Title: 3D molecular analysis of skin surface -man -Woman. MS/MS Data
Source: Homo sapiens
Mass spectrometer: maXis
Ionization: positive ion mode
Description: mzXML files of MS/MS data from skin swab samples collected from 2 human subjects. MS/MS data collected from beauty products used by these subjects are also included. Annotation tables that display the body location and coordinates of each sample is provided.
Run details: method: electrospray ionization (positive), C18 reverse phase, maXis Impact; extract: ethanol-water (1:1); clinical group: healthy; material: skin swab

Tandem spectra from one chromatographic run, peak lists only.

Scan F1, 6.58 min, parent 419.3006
416.3735 100
417.3735 76
417.2572 49
417.2246 48
392.4481 40
333.1699 39
342.2037 39
249.1786 39
346.2356 37
353.3220 37
127.0338 37
358.0472 36
219.1758 34
257.9338 34

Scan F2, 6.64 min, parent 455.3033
453.7859 100
232.1320 75
331.2159 75
210.1145 72
277.1620 65
225.2182 63
363.2170 63
420.2850 63
453.2361 63
157.0966 59
243.1484 58
283.0739 58
211.1225 57
453.2882 56

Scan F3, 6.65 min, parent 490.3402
487.3625 100
488.3572 73
340.3571 66
341.3650 41
257.1620 30
488.8356 30
319.1407 29
487.7669 29
384.3817 28
301.2082 27
385.3955 27
457.3115 27
443.7987 26
487.3270 26

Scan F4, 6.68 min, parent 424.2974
340.2055 100
385.1768 67
393.8053 60
415.2452 51
325.3279 50
255.1447 49
386.1850 49
90.0982 47
422.3150 44
307.2095 43
413.2686 43
227.9622 42
421.2973 42
301.2807 41

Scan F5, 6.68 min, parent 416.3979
311.2960 100
132.1020 75
414.3803 45
282.2007 44
287.7099 44
366.3032 43
398.2011 43
413.9810 43
271.0010 41
349.3157 40
399.3987 38
396.2813 38
162.0793 37
399.8906 37

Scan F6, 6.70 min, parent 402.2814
399.3084 100
400.3108 74
400.3170 50
338.2720 33
228.7952 32
283.0336 31
400.2426 30
349.1966 30
283.2633 29
296.3236 27
391.7661 27
294.3264 27
299.0843 27
340.3491 25

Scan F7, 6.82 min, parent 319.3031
151.0956 100
133.0856 56
175.1182 52
107.0714 49
113.1328 49
243.1429 44
214.9973 40
300.2624 35
135.0077 34
247.0123 34
317.3122 33
169.1938 32
178.9682 31
317.2099 29

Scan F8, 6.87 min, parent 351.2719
349.2525 100
291.1667 95
348.7431 91
133.0885 82
349.1843 82
135.0772 75
151.0744 75
289.2885 74
141.9935 70
309.1931 70
209.1509 65
265.1880 61
127.0854 60
151.0928 60

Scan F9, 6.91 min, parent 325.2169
269.1331 100
285.2761 80
273.1940 65
261.1784 60
240.7446 53
323.1816 53
238.1575 51
285.6849 51
245.2268 45
204.9457 42
293.1704 42
239.2583 40
161.0953 38
310.3113 36

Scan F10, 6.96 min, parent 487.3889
157.1068 100
147.1186 97
341.8101 86
454.2953 86
177.1204 84
319.2370 84
192.0667 83
329.1767 83
329.2020 83
352.2793 83
422.2051 83
144.0714 78
345.1036 78
448.2205 78

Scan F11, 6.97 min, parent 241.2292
107.0860 100
205.1950 69
223.2054 57
125.1345 49
115.0781 46
135.1149 43
121.0960 40
149.1362 40
95.0882 39
207.2027 36
211.0975 36
223.0554 36
197.0520 35
183.1805 34

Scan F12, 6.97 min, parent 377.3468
359.2685 100
196.1256 86
261.2429 72
339.2944 72
195.1257 71
288.2269 68
292.1662 67
313.2174 64
152.0938 62
163.1427 62
177.1124 62
159.0082 61
346.1950 61
356.3323 58

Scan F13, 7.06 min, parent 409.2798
407.2845 100
213.0294 77
109.0990 69
207.1137 67
237.1423 64
378.3175 64
387.1594 64
378.3434 63
261.0400 61
283.7070 61
392.3966 61
105.0018 60
311.2981 59
376.3270 57

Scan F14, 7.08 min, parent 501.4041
499.3646 100
491.6818 89
340.2220 86
210.1231 84
255.2813 78
389.7480 73
291.8734 72
439.2137 72
410.3003 70
463.3187 70
431.1782 66
457.2815 66
474.2065 66
472.5049 64

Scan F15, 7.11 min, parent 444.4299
311.2943 100
312.2982 43
442.3928 30
435.0678 27
257.1707 23
364.9413 22
230.0977 22
259.1787 21
163.1071 21
281.2322 21
296.2726 20
136.9270 20
111.1143 20
382.2067 20

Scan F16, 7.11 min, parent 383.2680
107.0713 100
381.2988 55
303.2834 42
197.0491 38
259.2044 37
289.1500 36
315.0006 35
350.3322 33
292.2886 31
289.2515 30
188.0365 29
322.2444 29
381.3447 29
248.1870 28

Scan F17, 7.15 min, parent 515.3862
397.2655 100
513.3472 92
344.2722 79
173.0808 72
213.2126 62
355.1762 62
400.2930 59
285.1956 57
277.1721 56
214.1523 50
370.2907 50
94.9505 48
410.2283 48
303.1942 46

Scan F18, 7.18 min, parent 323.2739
300.6799 100
217.1445 98
285.2779 89
259.2297 87
321.1936 75
137.1435 62
321.1525 62
189.0446 57
257.0810 57
321.2381 57
95.0842 54
238.9473 52
320.6926 44
217.1944 41

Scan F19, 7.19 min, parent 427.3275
139.0119 100
299.2151 77
143.0936 73
219.1167 73
161.1356 70
389.2728 70
425.3600 68
410.2077 67
311.2478 65
377.9734 65
382.1868 65
239.1935 64
348.3270 64
383.1912 64

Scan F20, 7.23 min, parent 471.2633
417.2880 100
295.2254 93
135.0056 90
186.1176 90
266.8729 90
268.3053 86
426.0370 83
211.2586 76
229.0544 76
161.1130 73
213.1080 73
229.1568 68
469.3918 68
397.2926 66

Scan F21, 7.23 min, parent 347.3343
329.1948 100
184.9763 89
345.2377 84
191.0943 75
307.2196 74
255.1068 67
151.0990 61
305.1726 54
277.3213 18

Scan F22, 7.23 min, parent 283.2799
243.2334 100
220.1020 80
97.0191 79
237.2258 76
135.1165 73
265.2531 73
123.1191 69
125.0967 69
97.0622 68
109.1020 66
253.9448 63
245.1989 58
219.2053 56
241.1305 54

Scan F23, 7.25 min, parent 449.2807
369.2939 100
109.1034 28
151.0991 28
447.2675 28
268.0482 27
370.3044 24
447.3029 24
159.1214 23
208.1494 23
133.0865 23
153.0896 22
429.3671 22
142.9440 19
433.3225 19

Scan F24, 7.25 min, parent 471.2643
469.3719 100
199.1192 48
166.0612 46
468.3150 46
280.1823 44
359.1294 44
79.9783 43
468.4442 43
412.2264 40
469.2790 40
187.0910 39
330.0731 39
468.7630 37
378.0439 35

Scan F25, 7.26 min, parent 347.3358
231.0559 100
232.1250 91
302.6820 87
262.7152 85
345.2326 82
221.0421 80
306.1855 78
345.1964 76
125.1391 73
243.0040 67
307.2245 64
174.8739 62
257.2412 60
345.1335 53

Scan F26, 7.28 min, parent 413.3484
411.3462 100
188.1322 73
353.3449 72
327.1833 70
407.9665 69
207.1026 66
410.2085 66
393.7467 65
158.9958 64
215.0708 61
310.3104 61
359.2348 61
379.3178 61
141.9606 57

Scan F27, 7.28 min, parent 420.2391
362.9066 100
348.1828 93
193.1522 91
338.9649 90
341.2917 90
121.1005 78
295.1949 76
161.1283 75
158.1288 68
283.1514 68
312.3026 66
337.1646 64
391.0228 64
211.9159 59

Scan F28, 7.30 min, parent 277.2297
145.0979 100
138.1171 94
160.1355 87
259.0857 83
210.2502 76
239.0582 76
245.1333 74
116.8524 69
131.0782 63
275.1051 57
175.9463 46
145.1219 39

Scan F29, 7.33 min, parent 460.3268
339.3276 100
458.4163 75
457.3489 59
458.3605 50
457.3030 39
340.3283 28
166.0943 25
359.7702 24
215.9762 22
321.1706 22
217.2063 21
449.7966 21
161.8160 20
324.3239 19

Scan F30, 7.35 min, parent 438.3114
308.1468 100
436.3730 76
435.2701 54
398.2164 51
436.3113 51
293.2523 50
163.1529 48
436.7672 48
196.0169 47
285.2311 46
311.1832 45
435.7945 45
137.1600 44
407.3233 44
